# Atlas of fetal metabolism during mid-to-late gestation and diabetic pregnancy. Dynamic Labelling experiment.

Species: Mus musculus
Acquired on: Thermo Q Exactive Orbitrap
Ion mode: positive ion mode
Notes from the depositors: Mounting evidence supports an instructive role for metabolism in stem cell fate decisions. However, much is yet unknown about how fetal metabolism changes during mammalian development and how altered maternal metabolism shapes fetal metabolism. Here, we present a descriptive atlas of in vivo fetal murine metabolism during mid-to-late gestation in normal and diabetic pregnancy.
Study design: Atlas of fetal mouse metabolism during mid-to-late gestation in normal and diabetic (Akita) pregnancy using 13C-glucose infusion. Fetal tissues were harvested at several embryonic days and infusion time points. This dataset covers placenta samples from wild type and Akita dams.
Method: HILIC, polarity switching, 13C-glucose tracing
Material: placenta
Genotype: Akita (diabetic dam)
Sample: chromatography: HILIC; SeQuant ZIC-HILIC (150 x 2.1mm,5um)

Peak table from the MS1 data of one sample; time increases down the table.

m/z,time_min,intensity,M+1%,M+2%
154.1222,15.10,3.0e3,-,-
96.0891,15.16,3.5e3,-,-
241.2154,15.16,3.3e3,-,-
313.9820,15.16,3.2e3,-,-
96.0640,15.16,3.1e3,-,-
369.0217,15.16,3.1e3,-,-
314.1780,15.16,3.0e3,-,-
376.9357,15.16,3.0e3,-,-
227.1019,15.16,2.5e3,-,-
453.8764,15.21,3.5e3,-,-
252.1432,15.21,2.5e3,-,-
130.0649,15.21,2.5e3,-,-
132.0765,15.27,7.6e4,-,-
203.0521,15.27,8.4e3,-,-
202.0679,15.27,8.0e3,-,-
305.8981,15.33,3.0e3,-,-
194.1380,15.38,3.2e3,-,-
113.0903,15.44,2.6e3,-,-
174.1120,15.44,2.2e3,-,-
149.1322,15.55,3.0e3,-,-
383.8746,15.55,2.9e3,-,-
123.0915,15.55,2.8e3,-,-
354.9170,15.55,2.6e3,-,-
212.1269,15.60,4.5e3,-,-
393.2841,15.60,2.3e3,-,-
85.0651,15.66,3.3e3,-,-
454.8132,15.66,2.8e3,-,-
156.0418,15.66,2.2e3,-,-
421.1716,15.71,5.3e3,-,-
87.0444,15.71,3.4e3,-,-
108.0445,15.71,3.1e3,-,-
382.8445,15.71,2.9e3,-,-
255.2308,15.71,2.7e3,-,-
544.8040,15.71,2.7e3,-,-
123.9642,15.71,2.7e3,-,-
246.9209,15.71,2.3e3,-,-
313.9407,15.77,2.8e3,-,-
225.1840,15.88,3.3e3,-,-
166.0859,15.88,3.3e3,-,-
162.0545,15.88,2.2e3,-,-
212.1143,15.93,3.3e3,-,-
212.1638,15.93,3.3e3,-,-
309.1644,15.93,2.8e3,-,-
602.7791,15.93,2.7e3,-,-
177.1018,15.99,2.2e4,-,-
212.0840,15.99,2.2e4,-,-
212.0772,15.99,5.3e3,-,-
227.1999,15.99,4.0e3,-,-
376.9360,15.99,3.3e3,-,-
85.0764,15.99,2.8e3,-,-
200.1277,15.99,2.7e3,-,-
164.9200,15.99,2.5e3,-,-
100.1123,16.04,5.3e4,-,-
379.8985,16.04,4.0e3,-,-
279.1002,16.04,2.3e3,-,-
224.1272,16.10,2.9e3,-,-
130.0973,16.10,2.9e3,-,-
209.0682,16.15,1.6e4,-,-
194.0976,16.15,6.5e3,-,-
313.9821,16.15,3.3e3,-,-
450.0088,16.15,3.0e3,-,-
250.9993,16.15,2.6e3,-,-
329.9540,16.15,2.4e3,-,-
542.8133,16.21,6.1e3,-,-
399.1428,16.21,4.8e3,-,-
171.1200,16.21,3.1e3,-,-
98.9844,16.21,2.7e3,-,-
193.1219,16.21,2.2e3,-,-
294.9173,16.26,2.3e3,-,-
620.7898,16.32,4.2e3,-,-
663.9643,16.32,3.4e3,-,-
186.1121,16.32,2.5e3,-,-
100.1123,16.37,7.6e4,7,-
83.0859,16.37,9.1e3,-,-
223.1684,16.37,2.9e3,-,-
241.2155,16.37,2.6e3,-,-
544.8041,16.37,2.6e3,-,-
212.0799,16.43,9.5e3,-,-
158.0961,16.43,3.8e3,-,-
498.8473,16.43,3.1e3,-,-
167.1426,16.43,3.1e3,-,-
300.9274,16.43,3.0e3,-,-
212.1048,16.48,2.4e4,-,-
212.1113,16.48,5.6e3,-,-
144.6048,16.48,4.9e3,-,-
96.0640,16.48,3.0e3,-,-
300.2007,16.48,2.6e3,-,-
209.1533,16.54,3.6e3,-,-
129.1272,16.59,2.7e3,-,-
290.8830,16.59,2.5e3,-,-
454.8131,16.65,2.8e3,-,-
252.1433,16.65,2.7e3,-,-
124.0585,16.70,4.0e3,-,-
110.1046,16.70,3.6e3,-,-
152.1066,16.70,2.9e3,-,-
255.0966,16.75,9.7e3,-,-
149.0958,16.75,3.1e3,-,-
130.1224,16.75,2.9e3,-,-
152.0702,16.75,2.9e3,-,-
136.1118,16.75,2.9e3,-,-
